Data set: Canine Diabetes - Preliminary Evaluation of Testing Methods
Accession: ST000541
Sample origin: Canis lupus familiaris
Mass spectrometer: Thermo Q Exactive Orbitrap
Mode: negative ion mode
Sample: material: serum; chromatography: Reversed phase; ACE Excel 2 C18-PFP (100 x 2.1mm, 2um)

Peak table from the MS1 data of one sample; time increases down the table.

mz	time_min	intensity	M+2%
226.0723	6.23	1.3e5	-
310.0019	6.23	1.2e5	-
142.0146	6.23	1.1e5	-
294.0295	6.23	6.0e5	-
328.0898	6.23	4.9e5	-
114.0196	6.23	3.1e5	-
92.0066	6.23	2.4e5	-
502.0888	6.23	2.2e5	-
350.0722	6.23	2.2e5	-
318.0605	6.23	1.9e5	40
127.0150	6.23	1.4e5	-
117.0193	6.23	1.2e5	-
362.0167	6.23	1.1e5	-
115.9990	6.23	9.8e4	-
338.0192	6.23	9.3e4	-
170.0919	6.23	2.6e5	-
132.9950	6.23	2.1e5	-
210.9726	6.23	1.3e5	-
303.9740	6.23	8.5e4	-
98.0245	6.24	2.1e5	-
180.0666	6.24	1.8e5	-
153.0305	6.24	1.1e5	-
155.0099	6.24	9.1e4	-
130.0146	6.24	6.4e5	-
138.0309	6.24	2.0e5	-
316.0670	6.24	2.0e5	-
132.0303	6.24	1.7e5	-
171.0411	6.24	1.5e5	-
187.0359	6.24	1.2e5	-
220.0644	6.24	1.1e5	-
158.0094	6.24	1.1e5	-
148.9546	6.24	1.9e5	-
280.9973	6.24	1.0e5	-
79.9567	6.25	3.9e5	-
139.0392	6.25	1.4e5	-
204.9810	6.26	1.7e5	-
221.9405	6.26	1.4e5	-
96.0088	6.26	1.1e5	-
276.9552	6.26	2.9e5	40
157.0254	6.26	1.8e5	-
468.0280	6.26	9.4e4	-
124.0159	6.27	1.6e5	-
234.9912	6.27	1.1e5	-
240.9787	6.27	7.9e4	-
439.0011	6.27	1.9e5	-
169.0255	6.27	1.3e5	-
84.0087	6.27	6.0e5	-
103.0034	6.27	4.1e5	-
118.0146	6.27	2.2e5	-
92.0250	6.27	2.1e5	-
75.0082	6.27	2.0e5	-
112.0040	6.27	1.9e5	-
148.0252	6.27	1.5e5	-
102.0195	6.27	1.3e5	-
354.9715	6.27	1.1e5	-
144.0302	6.27	1.1e5	-
139.0149	6.27	1.1e5	-
201.0152	6.27	1.0e5	-
348.9548	6.28	2.4e5	-
462.9804	6.28	1.0e5	-
232.9750	6.28	9.8e4	-
436.9345	6.29	1.3e5	-
392.9448	6.29	1.1e5	-
442.9514	6.29	8.2e4	-
88.9654	6.29	1.2e5	-
218.9133	6.29	8.4e4	-
141.0194	6.30	6.5e5	-
92.0250	6.30	2.1e5	-
209.0066	6.30	1.4e5	-
159.0300	6.30	1.2e5	-
347.0982	6.31	2.8e5	-
92.0067	6.31	2.3e5	-
489.0820	6.31	1.1e5	-
337.0693	6.31	8.9e4	39
92.0250	6.31	2.0e5	-
305.0543	6.32	9.1e4	-
137.0357	6.32	1.5e5	-
315.0834	6.32	1.4e5	-
203.0020	6.32	3.7e5	-
92.0250	6.34	2.2e5	-
171.0663	6.35	8.9e4	-
290.0549	6.36	5.5e5	29
368.0709	6.36	3.8e5	-
254.0782	6.36	3.5e5	-
390.0790	6.36	3.1e5	-
346.0891	6.36	2.2e5	-
412.0609	6.36	1.6e5	-
326.1244	6.37	9.2e4	-
159.0775	6.38	3.7e5	-
116.0717	6.38	3.2e5	-
92.0250	6.38	2.1e5	-
88.9654	6.39	1.2e5	-
278.0644	6.40	1.8e5	-
377.0659	6.40	3.1e5	4
220.0648	6.41	3.8e5	5
229.0328	6.41	2.9e5	-
220.9760	6.42	2.0e5	-
92.0250	6.43	2.2e5	-
202.0179	6.47	1.6e5	-
282.0496	6.48	9.0e4	-
